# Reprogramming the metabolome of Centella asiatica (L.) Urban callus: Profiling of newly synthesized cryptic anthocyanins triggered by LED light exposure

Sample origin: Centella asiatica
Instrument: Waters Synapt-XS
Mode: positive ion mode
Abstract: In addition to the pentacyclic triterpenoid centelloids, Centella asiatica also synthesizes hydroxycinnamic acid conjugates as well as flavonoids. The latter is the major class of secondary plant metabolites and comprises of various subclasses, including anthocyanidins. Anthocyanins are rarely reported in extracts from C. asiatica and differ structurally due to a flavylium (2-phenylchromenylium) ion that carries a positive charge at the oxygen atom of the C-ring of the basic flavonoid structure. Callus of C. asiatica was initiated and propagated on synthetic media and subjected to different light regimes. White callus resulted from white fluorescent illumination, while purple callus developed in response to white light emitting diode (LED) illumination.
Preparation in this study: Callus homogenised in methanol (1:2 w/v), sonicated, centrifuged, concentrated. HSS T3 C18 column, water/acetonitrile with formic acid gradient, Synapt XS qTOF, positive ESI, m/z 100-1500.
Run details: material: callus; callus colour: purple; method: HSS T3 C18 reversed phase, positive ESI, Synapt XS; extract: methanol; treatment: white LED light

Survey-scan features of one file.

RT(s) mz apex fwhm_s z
41 425.992 7.4e2 4 -
41 226.006 1.8e3 4 -
41 268.040 1.3e3 4 -
41 423.994 9.1e2 4 -
42 151.050 4.6e4 5 1
42 110.019 1.4e4 4 1
42 265.040 2.7e4 4 1
42 242.021 1.4e4 4 1
42 224.007 6.2e3 4 -
42 225.008 1.7e3 4 -
42 192.080 1.5e3 5 -
42 371.992 7.9e2 5 -
43 258.001 7.6e3 3 1
43 281.019 5.8e3 3 1
43 216.969 7.2e2 4 -
43 167.028 1.0e4 5 1
43 239.987 6.4e3 3 1
43 125.997 4.9e3 3 -
43 255.966 1.6e3 3 -
43 208.058 1.4e3 3 -
43 234.983 8.3e2 3 -
43 185.041 2.3e3 3 -
43 296.998 1.4e3 2 -
43 273.980 1.2e3 3 -
43 182.005 1.6e3 2 -
43 295.995 1.2e3 2 -
43 142.110 1.2e3 4 1
44 147.127 6.2e3 1 1
44 156.091 2.1e3 2 1
45 164.089 3.5e3 5 -
45 223.045 1.7e3 3 -
45 320.897 7.8e2 2 -
45 258.922 9.7e2 3 -
46 296.831 1.5e3 1 -
46 380.800 1.3e3 1 -
46 196.886 9.0e2 1 -
46 532.764 8.2e2 2 -
46 280.854 7.6e2 1 -
46 212.862 5.9e3 1 -
46 214.861 1.2e3 1 -
46 464.769 7.9e2 2 -
47 190.929 1.3e3 4 -
47 122.935 1.1e3 3 -
47 258.925 9.7e2 2 -
47 426.862 9.6e2 3 -
47 290.875 1.7e4 3 1
47 206.904 6.5e3 3 -
47 274.898 6.2e3 4 -
47 542.781 2.6e3 3 -
47 458.812 2.4e3 3 -
47 358.867 2.3e3 3 -
47 442.837 2.2e3 3 1
47 526.806 2.2e3 3 1
47 374.843 2.0e3 3 -
47 276.897 1.4e3 3 -
47 208.902 1.2e3 3 -
47 544.779 1.1e3 3 -
47 460.810 1.0e3 3 -
47 510.831 9.3e2 3 -
47 610.776 8.6e2 3 -
47 232.010 1.1e3 4 -
48 380.807 1.3e3 1 -
48 448.801 7.8e2 1 -
48 212.872 1.0e4 1 -
48 214.870 1.6e3 1 -
48 296.841 1.4e3 1 -
48 235.079 1.4e3 2 -
48 196.895 1.4e3 2 -
48 364.833 1.2e3 1 -
48 418.992 8.0e2 1 -
48 251.054 8.9e3 1 1
48 335.023 9.9e2 1 -
48 213.095 1.2e4 1 1
48 189.178 6.6e3 2 1
49 188.193 1.1e4 1 -
49 174.912 2.0e3 3 -
49 181.978 1.6e3 1 -
49 145.159 1.4e3 1 -
49 246.203 1.1e3 1 -
49 197.119 8.2e2 2 -
49 175.135 5.5e4 1 1
49 223.009 2.4e3 2 -
49 156.091 1.7e3 1 -
49 310.856 8.9e2 2 -
49 184.090 7.3e3 1 1
49 207.034 9.8e2 2 -
49 189.152 1.7e4 1 1
49 222.049 1.7e3 2 -
49 130.061 1.3e3 1 -
49 320.994 8.6e2 2 -
49 169.074 8.1e2 2 -
50 147.090 3.2e4 1 1
50 185.050 1.3e4 2 1
50 270.226 3.2e3 1 -
51 148.074 2.4e3 2 -
52 176.119 1.0e3 2 -
52 258.134 2.7e3 3 -
52 214.079 1.6e3 1 -
52 296.093 9.5e2 1 -
52 159.091 7.8e2 2 -
